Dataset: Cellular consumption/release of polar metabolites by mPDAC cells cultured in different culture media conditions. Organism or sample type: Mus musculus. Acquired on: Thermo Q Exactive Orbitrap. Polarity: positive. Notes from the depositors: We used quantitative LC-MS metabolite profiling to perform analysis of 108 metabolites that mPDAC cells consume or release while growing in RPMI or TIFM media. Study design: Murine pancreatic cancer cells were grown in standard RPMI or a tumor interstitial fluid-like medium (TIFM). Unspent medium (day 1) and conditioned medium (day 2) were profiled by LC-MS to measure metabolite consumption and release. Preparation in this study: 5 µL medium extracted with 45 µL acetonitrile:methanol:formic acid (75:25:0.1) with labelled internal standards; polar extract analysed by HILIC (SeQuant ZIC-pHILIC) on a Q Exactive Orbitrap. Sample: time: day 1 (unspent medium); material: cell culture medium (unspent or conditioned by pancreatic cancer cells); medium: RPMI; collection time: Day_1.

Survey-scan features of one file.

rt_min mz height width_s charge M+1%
15.35 175.137 1.1e5 12 - -
15.35 212.085 7.6e4 41 - -
15.35 424.155 7.5e4 5 - -
15.35 175.146 7.3e4 5 - -
15.35 356.372 6.9e4 30 - -
15.37 219.109 7.2e4 8 - -
15.37 159.516 4.2e4 34 - -
15.39 259.171 7.1e4 33 - -
15.39 159.577 6.8e4 8 - -
15.41 175.179 4.3e4 28 - -
15.47 175.139 1.2e5 13 - -
15.49 175.086 7.4e4 17 - -
15.49 139.051 5.5e4 39 - -
15.49 175.154 5.1e4 10 - -
15.53 181.148 5.3e4 5 - -
15.53 422.870 5.2e4 36 - -
15.53 153.133 4.4e4 42 - -
15.67 212.105 6.8e4 32 - -
15.75 83.061 6.0e5 6 - -
15.77 70.065 7.2e4 6 - -
15.83 279.915 5.1e4 21 - -
15.85 83.061 5.5e5 8 - -
15.85 257.933 2.0e5 23 - -
15.87 274.960 8.9e4 18 - -
15.87 284.871 5.7e4 23 - -
15.89 325.897 4.5e4 17 - -
15.91 262.889 7.9e4 18 - -
15.95 74.097 3.5e5 91 - -
15.97 212.085 7.3e4 22 - -
15.97 337.900 5.5e4 17 - -
15.99 159.578 4.6e4 16 - -
16.22 212.087 5.8e4 9 - -
16.24 104.075 4.9e4 35 - -
16.28 213.095 4.2e4 22 - -
